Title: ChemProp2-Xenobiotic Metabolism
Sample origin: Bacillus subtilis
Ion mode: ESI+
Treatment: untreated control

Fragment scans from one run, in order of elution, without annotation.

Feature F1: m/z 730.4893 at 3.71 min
strong (>30%): 74.097 183.162
medium (5-30%): 185.159 147.186 292.228

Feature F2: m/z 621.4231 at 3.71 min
strong (>30%): 74.097 183.162
medium (5-30%): 185.159 147.186

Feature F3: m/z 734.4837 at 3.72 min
strong (>30%): 74.097 183.162 185.159
medium (5-30%): 147.186
weak (<5%): 184.165 294.224

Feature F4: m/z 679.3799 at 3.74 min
strong (>30%): 132.055 74.097
medium (5-30%): 183.162 134.052 205.144 241.121 96.079 350.187 220.243 243.118

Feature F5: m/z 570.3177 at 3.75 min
strong (>30%): 132.055 74.097
medium (5-30%): 134.052 96.079 205.144 183.162 241.119 243.118
weak (<5%): 504.656 207.142

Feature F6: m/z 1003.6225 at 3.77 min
strong (>30%): 183.163 74.097 185.159
medium (5-30%): 403.290 401.292 147.186 303.331 292.232 118.103 294.225

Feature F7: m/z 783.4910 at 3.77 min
strong (>30%): 183.163 74.097
medium (5-30%): 147.186 185.159 221.768 401.296 403.289 292.228 435.759 773.496

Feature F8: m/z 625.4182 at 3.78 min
strong (>30%): 74.097 185.159
medium (5-30%): 183.163 147.186

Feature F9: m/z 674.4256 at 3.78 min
strong (>30%): 74.097 183.162
medium (5-30%): 185.160 147.186
weak (<5%): 303.332 115.102 292.228 654.324 601.680

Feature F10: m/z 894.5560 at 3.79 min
strong (>30%): 183.162 74.097
medium (5-30%): 185.159 403.291 147.186 401.294 218.828 292.227
weak (<5%): 294.224 405.286

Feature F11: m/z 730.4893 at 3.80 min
strong (>30%): 74.097 183.162
medium (5-30%): 185.159 147.186
weak (<5%): 292.228

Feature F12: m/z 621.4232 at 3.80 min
strong (>30%): 74.097 183.162
medium (5-30%): 185.159 147.186

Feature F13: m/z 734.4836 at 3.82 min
strong (>30%): 74.097 183.162 185.159
medium (5-30%): 147.186
weak (<5%): 184.166

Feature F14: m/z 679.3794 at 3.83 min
strong (>30%): 132.055 74.097
medium (5-30%): 134.052 183.162 205.145 241.120 350.188 96.079 352.183 185.159

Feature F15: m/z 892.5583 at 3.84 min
strong (>30%): 183.162 74.097
medium (5-30%): 401.294 403.291 185.160 147.186 292.228 221.124

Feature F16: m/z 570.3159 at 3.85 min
strong (>30%): 132.055 74.097
medium (5-30%): 134.052 183.162 96.079 205.144
weak (<5%): 207.142 185.159 565.179 95.091

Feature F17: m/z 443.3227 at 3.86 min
strong (>30%): 74.097
medium (5-30%): 211.144 57.070 86.097 198.924 139.119 64.915 353.008 275.096 119.025

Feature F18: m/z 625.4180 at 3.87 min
strong (>30%): 74.097 185.159
medium (5-30%): 183.162 147.186
weak (<5%): 221.059

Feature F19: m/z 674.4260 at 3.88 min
strong (>30%): 74.097 183.162
medium (5-30%): 185.159 147.185 221.921 221.946
weak (<5%): 357.874 96.076 303.349 271.222

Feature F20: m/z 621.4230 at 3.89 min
strong (>30%): 74.097 183.162
medium (5-30%): 185.159 147.186

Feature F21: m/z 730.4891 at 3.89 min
strong (>30%): 74.097 183.162
medium (5-30%): 185.159 147.186
weak (<5%): 292.228

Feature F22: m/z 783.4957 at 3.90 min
strong (>30%): 183.162 74.097
medium (5-30%): 185.160 401.294 147.186 403.291 292.227
weak (<5%): 523.658 485.162 195.124

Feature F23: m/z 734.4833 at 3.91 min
strong (>30%): 74.097 183.162 185.159
medium (5-30%): 147.186
weak (<5%): 294.224 75.100 59.050 184.165

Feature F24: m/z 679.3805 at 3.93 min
strong (>30%): 132.055 74.097
medium (5-30%): 183.162 134.053 205.145 241.121 352.182 96.079 185.159 350.186

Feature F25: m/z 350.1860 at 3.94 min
strong (>30%): 74.097 132.055
medium (5-30%): 96.079 57.071 155.189
weak (<5%): 110.064 70.083

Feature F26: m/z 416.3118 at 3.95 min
strong (>30%): 74.097
medium (5-30%): 283.124 57.070 86.097
weak (<5%): 303.320 284.130

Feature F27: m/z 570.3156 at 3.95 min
strong (>30%): 132.055 74.097
medium (5-30%): 134.052 96.079 183.162 205.144 185.160 243.118
weak (<5%): 241.120 86.096

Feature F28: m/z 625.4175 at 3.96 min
strong (>30%): 74.097 185.159
medium (5-30%): 183.163 147.185

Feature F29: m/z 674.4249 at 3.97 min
strong (>30%): 74.097 183.162
medium (5-30%): 185.159 147.185 219.004 219.031 303.338
weak (<5%): 292.228 358.358 99.080

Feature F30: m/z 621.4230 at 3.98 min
strong (>30%): 74.097 183.162
medium (5-30%): 185.159 147.186

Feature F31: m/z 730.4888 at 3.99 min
strong (>30%): 74.097 183.162
medium (5-30%): 185.159 147.186
weak (<5%): 292.228

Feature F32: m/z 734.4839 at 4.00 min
strong (>30%): 74.097 183.162 185.159
medium (5-30%): 147.185
weak (<5%): 294.225

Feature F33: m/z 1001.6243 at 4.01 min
strong (>30%): 183.162 74.097 401.293
medium (5-30%): 185.159 403.290 147.186 843.494 138.914 319.326
weak (<5%): 111.085

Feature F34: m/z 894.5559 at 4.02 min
strong (>30%): 183.162 74.097 185.159
medium (5-30%): 403.292 147.186 401.294 292.227 294.225
weak (<5%): 405.285 303.321

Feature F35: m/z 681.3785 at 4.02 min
strong (>30%): 132.055 74.097 134.052
medium (5-30%): 183.162 205.145 96.079 352.183 241.121 185.160 243.118

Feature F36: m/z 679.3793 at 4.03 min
strong (>30%): 132.055 74.097
medium (5-30%): 134.052 183.163 205.145 241.121 96.079 352.184 243.118 350.187

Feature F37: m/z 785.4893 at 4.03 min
strong (>30%): 74.097 183.162
medium (5-30%): 185.159 147.186 403.292 294.225 83.929 752.822 761.634
weak (<5%): 82.108

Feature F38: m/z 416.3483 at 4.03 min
strong (>30%): 74.097
medium (5-30%): 86.097 57.071 212.164 184.170 251.081
weak (<5%): 133.101 132.102

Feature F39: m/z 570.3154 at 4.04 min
strong (>30%): 132.055 74.097
medium (5-30%): 134.052 96.079 205.144 241.121 183.163 303.342 303.307
weak (<5%): 495.764

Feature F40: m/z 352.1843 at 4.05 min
strong (>30%): 74.097 132.055
medium (5-30%): 96.079 134.052 303.333 117.141 67.041

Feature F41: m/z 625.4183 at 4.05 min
strong (>30%): 74.097 185.159
medium (5-30%): 183.162 147.185

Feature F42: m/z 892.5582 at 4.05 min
strong (>30%): 183.162 74.097
medium (5-30%): 401.294 185.159 147.186 403.292 292.227 220.086

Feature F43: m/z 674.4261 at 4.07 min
strong (>30%): 74.097 183.162
medium (5-30%): 218.252 185.160 147.186 303.315
weak (<5%): 292.227 77.972 328.378 388.920

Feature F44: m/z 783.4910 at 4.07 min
strong (>30%): 183.162 74.097
medium (5-30%): 185.159 147.186 401.293 403.291 492.225 283.274 567.539
weak (<5%): 217.178

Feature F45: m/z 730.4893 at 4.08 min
strong (>30%): 74.097 183.162
medium (5-30%): 185.159 147.186
weak (<5%): 292.228

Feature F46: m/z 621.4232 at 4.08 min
strong (>30%): 74.097 183.162
medium (5-30%): 621.418 185.159 147.186

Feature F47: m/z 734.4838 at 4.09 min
strong (>30%): 74.097 185.159 183.162
medium (5-30%): 147.186
weak (<5%): 294.226 184.166

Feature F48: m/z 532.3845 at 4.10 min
strong (>30%): 74.097
medium (5-30%): 217.780 57.071 303.333
weak (<5%): 133.101

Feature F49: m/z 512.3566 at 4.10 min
strong (>30%): 74.097
medium (5-30%): 183.163 218.001 185.159 147.186

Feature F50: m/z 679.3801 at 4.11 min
strong (>30%): 132.055 74.097
medium (5-30%): 183.163 134.052 205.144 241.120 96.079 352.184 243.118 350.186

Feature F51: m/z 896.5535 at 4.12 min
strong (>30%): 74.097 183.162 185.159
medium (5-30%): 403.292 147.186 405.287 401.291 294.222 303.328 292.226

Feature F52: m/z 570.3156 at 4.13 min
strong (>30%): 132.055 74.097
medium (5-30%): 134.052 96.079 183.162 205.144 241.120 147.185
weak (<5%): 243.118 546.154

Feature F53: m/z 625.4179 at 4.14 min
strong (>30%): 74.097 185.159
medium (5-30%): 183.163 147.186
weak (<5%): 303.323

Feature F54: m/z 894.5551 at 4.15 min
strong (>30%): 183.162 74.097 185.159
medium (5-30%): 403.291 147.186 401.295 292.227 294.225
weak (<5%): 405.287

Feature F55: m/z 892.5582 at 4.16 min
strong (>30%): 183.162 74.097
medium (5-30%): 401.294 185.159 403.292 147.186 292.227
weak (<5%): 294.224

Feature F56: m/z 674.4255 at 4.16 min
strong (>30%): 74.097 183.162
medium (5-30%): 185.159 147.185

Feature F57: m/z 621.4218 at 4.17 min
strong (>30%): 74.097 183.162 621.418
medium (5-30%): 185.159 147.186

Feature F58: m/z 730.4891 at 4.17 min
strong (>30%): 74.097 183.162
medium (5-30%): 185.159 147.186 292.229

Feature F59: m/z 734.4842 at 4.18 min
strong (>30%): 74.097 183.162 185.159
medium (5-30%): 147.186 217.803
weak (<5%): 294.226 75.100

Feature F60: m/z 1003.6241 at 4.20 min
strong (>30%): 183.162 74.097 185.159 403.290
medium (5-30%): 401.294 147.185 303.318 969.841 431.037

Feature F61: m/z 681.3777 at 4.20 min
strong (>30%): 132.055 74.097 134.052
medium (5-30%): 183.163 96.079 205.144 243.118 241.120 352.183 207.141

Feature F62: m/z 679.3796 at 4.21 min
strong (>30%): 132.055 74.097
medium (5-30%): 134.052 183.162 205.145 241.120 96.079 218.955 352.182 350.188

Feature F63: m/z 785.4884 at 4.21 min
strong (>30%): 74.097 183.162 185.159
medium (5-30%): 147.186 303.322 159.123 401.294 294.222 147.068 292.226

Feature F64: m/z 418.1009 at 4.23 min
strong (>30%): 74.097
medium (5-30%): 225.159 157.097 57.070
weak (<5%): 121.065 120.066 120.081 224.810 280.098 174.037

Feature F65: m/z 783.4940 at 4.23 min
strong (>30%): 183.162 74.097
medium (5-30%): 185.159 147.185 401.296 564.532 292.228 403.291 364.394 416.372

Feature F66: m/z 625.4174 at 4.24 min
strong (>30%): 74.097 185.159
medium (5-30%): 183.162 147.185
weak (<5%): 70.066

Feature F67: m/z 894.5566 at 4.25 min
strong (>30%): 183.162 74.097 185.159
medium (5-30%): 403.291 147.186 401.294 292.227 294.225
weak (<5%): 405.288 184.166

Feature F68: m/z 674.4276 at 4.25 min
strong (>30%): 74.097 183.162
medium (5-30%): 185.160 147.186 219.932 219.907
weak (<5%): 303.324 498.047 453.146 569.172

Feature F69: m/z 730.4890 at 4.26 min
strong (>30%): 74.097 183.162
medium (5-30%): 185.159 147.186 292.228
weak (<5%): 217.273

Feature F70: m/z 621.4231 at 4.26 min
strong (>30%): 74.097 183.162
medium (5-30%): 185.159 147.186

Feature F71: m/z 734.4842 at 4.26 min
strong (>30%): 74.097 183.162 185.159
medium (5-30%): 147.186

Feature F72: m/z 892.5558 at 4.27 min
strong (>30%): 183.162 74.097
medium (5-30%): 401.294 147.186 185.159 403.291 292.228 220.259

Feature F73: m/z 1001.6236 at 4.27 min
strong (>30%): 183.162 74.097 401.294
medium (5-30%): 403.291 147.187 185.159 292.225
weak (<5%): 311.707 239.146 705.328

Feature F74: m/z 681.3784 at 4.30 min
strong (>30%): 132.055 74.097 134.052
medium (5-30%): 183.163 243.117 205.144 241.121 96.079 185.159 352.184

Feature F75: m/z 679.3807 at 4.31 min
strong (>30%): 132.055 74.097
medium (5-30%): 183.162 134.052 205.144 241.122 96.079 352.183 350.186 185.159

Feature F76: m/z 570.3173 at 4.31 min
strong (>30%): 132.055 74.097
medium (5-30%): 134.053 183.162 220.028 96.079 205.143 241.120 243.117
weak (<5%): 465.220

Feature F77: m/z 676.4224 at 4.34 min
strong (>30%): 74.097 183.162 185.159
medium (5-30%): 147.186 303.315 360.413 291.289 107.946
weak (<5%): 297.057 318.121

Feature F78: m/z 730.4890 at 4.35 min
strong (>30%): 74.097 183.162
medium (5-30%): 185.159 147.186
weak (<5%): 292.228 217.270

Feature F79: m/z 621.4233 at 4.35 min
strong (>30%): 74.097 183.162
medium (5-30%): 185.159 147.186

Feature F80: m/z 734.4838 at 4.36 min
strong (>30%): 74.097 183.162 185.159
medium (5-30%): 147.186
weak (<5%): 294.224 184.166 75.100

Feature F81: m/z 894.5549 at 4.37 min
strong (>30%): 183.162 74.097 185.159
medium (5-30%): 403.293 147.186 401.293 292.228 101.060 405.287
weak (<5%): 294.225

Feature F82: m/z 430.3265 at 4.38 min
strong (>30%): 74.097
medium (5-30%): 302.169 57.071 220.270 80.948 130.065
weak (<5%): 86.097

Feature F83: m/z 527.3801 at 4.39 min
strong (>30%): 74.097 70.066 229.155
medium (5-30%): 303.339 86.097 323.196 57.070 133.956
weak (<5%): 428.885

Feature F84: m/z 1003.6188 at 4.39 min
strong (>30%): 183.162 74.097
medium (5-30%): 403.291 185.159 401.294 147.186 725.952 97.948
weak (<5%): 111.136

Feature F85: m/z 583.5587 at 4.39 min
strong (>30%): 296.276
medium (5-30%): 114.072 270.279 583.558 57.071
weak (<5%): 71.086 295.280

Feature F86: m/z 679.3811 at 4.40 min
strong (>30%): 132.055 74.097
medium (5-30%): 183.163 134.052 205.145 241.122 96.079 352.184 350.187 185.160

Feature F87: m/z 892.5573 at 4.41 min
strong (>30%): 183.162 74.097
medium (5-30%): 401.294 185.159 403.291 147.186 292.228
weak (<5%): 294.224

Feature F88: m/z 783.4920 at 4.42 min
strong (>30%): 183.162 74.097
medium (5-30%): 185.160 147.186 401.297
weak (<5%): 403.290 292.227 56.957 62.047

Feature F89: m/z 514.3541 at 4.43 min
strong (>30%): 74.097
medium (5-30%): 185.159 183.162 59.050
weak (<5%): 116.071 147.186 333.180 129.110 347.289 376.702

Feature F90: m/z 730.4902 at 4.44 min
strong (>30%): 74.097 183.162
medium (5-30%): 185.159 147.186
weak (<5%): 292.228

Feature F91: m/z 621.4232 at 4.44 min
strong (>30%): 74.097 183.162
medium (5-30%): 185.159 147.186

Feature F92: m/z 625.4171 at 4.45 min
strong (>30%): 74.097 185.159
medium (5-30%): 183.162 217.944 147.186

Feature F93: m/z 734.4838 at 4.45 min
strong (>30%): 74.097 185.159 183.162
medium (5-30%): 147.186
weak (<5%): 294.225 184.166

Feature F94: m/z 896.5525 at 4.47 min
strong (>30%): 74.097 183.162 185.159
medium (5-30%): 147.185 403.291 217.788 405.286 294.224 401.291 292.228

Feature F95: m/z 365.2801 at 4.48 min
strong (>30%): 74.097
medium (5-30%): 191.086 219.849 144.045 57.071 234.127 347.265 257.274 169.105 193.102

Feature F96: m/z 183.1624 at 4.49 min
strong (>30%): 105.034 74.097 113.964 131.974
medium (5-30%): 72.938 159.969 90.948 141.959 56.943 57.071

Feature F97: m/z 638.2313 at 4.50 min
strong (>30%): 74.097
medium (5-30%): 183.162 568.367 65.091 297.123
weak (<5%): 421.155

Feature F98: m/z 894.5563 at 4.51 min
strong (>30%): 183.162 74.097 185.159
medium (5-30%): 403.291 147.186 401.295 292.228 294.225
weak (<5%): 303.325 405.287

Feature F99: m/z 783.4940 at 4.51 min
strong (>30%): 183.163 74.097
medium (5-30%): 147.185 401.293 292.229 613.969 341.166
weak (<5%): 566.582 82.866

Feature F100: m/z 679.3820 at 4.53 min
strong (>30%): 132.055 74.097
medium (5-30%): 183.163 134.052 205.144 241.121 218.798 96.079 243.118 352.184

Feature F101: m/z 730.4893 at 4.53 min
strong (>30%): 74.097 183.162
medium (5-30%): 185.159 147.186
weak (<5%): 292.227 217.269

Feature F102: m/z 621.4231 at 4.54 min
strong (>30%): 74.097 183.162
medium (5-30%): 185.159 147.186

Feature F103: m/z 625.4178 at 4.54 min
strong (>30%): 74.097 185.160
medium (5-30%): 183.162 147.185

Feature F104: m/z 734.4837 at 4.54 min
strong (>30%): 74.097 183.162 185.159
medium (5-30%): 147.186

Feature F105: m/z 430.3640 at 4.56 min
strong (>30%): 74.097 86.097
medium (5-30%): 212.202 57.070

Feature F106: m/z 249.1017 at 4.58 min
strong (>30%): 249.102 189.066 105.034
weak (<5%): 118.066 217.970 119.068 132.052 221.116 116.050

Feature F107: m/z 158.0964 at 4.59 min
strong (>30%): 158.096 125.003
medium (5-30%): 97.008 106.992 72.081 78.998 113.060
weak (<5%): 55.935 148.019 128.951

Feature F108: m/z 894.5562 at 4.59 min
strong (>30%): 183.162 74.097 185.159
medium (5-30%): 403.291 147.185 401.294 292.227 294.224 405.287

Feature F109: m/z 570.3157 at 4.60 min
strong (>30%): 132.055 74.097
medium (5-30%): 134.052 219.084 96.078 183.162 205.144
weak (<5%): 243.116 53.892 352.180

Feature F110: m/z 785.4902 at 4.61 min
strong (>30%): 183.162 74.097 185.160
medium (5-30%): 147.185 403.292 294.226 160.001 365.213 380.744 81.113

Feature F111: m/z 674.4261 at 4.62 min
strong (>30%): 74.097 183.162
medium (5-30%): 59.050 185.160 147.185 117.091 221.926
weak (<5%): 313.732 224.141 276.812

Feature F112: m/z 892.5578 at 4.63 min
strong (>30%): 183.162 74.097
medium (5-30%): 401.293 185.159 403.292 147.186 292.229
weak (<5%): 303.316

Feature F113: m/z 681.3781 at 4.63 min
strong (>30%): 132.055 74.097 134.052
medium (5-30%): 183.163 205.144 185.159 241.121 243.119 352.184 207.141

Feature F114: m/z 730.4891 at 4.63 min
strong (>30%): 74.097 183.162
medium (5-30%): 185.159 147.186
weak (<5%): 292.228

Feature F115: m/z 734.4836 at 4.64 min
strong (>30%): 74.097 185.159 183.162
medium (5-30%): 147.186

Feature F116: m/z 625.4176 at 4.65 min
strong (>30%): 74.097 185.159
medium (5-30%): 183.163 147.186
weak (<5%): 75.100 221.820

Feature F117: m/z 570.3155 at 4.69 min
strong (>30%): 132.055 74.097
medium (5-30%): 134.052 303.329 96.079 183.162 205.144 185.159 241.118
weak (<5%): 382.910

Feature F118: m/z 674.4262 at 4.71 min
strong (>30%): 74.097 183.162
medium (5-30%): 185.160 147.186
weak (<5%): 303.343 303.308
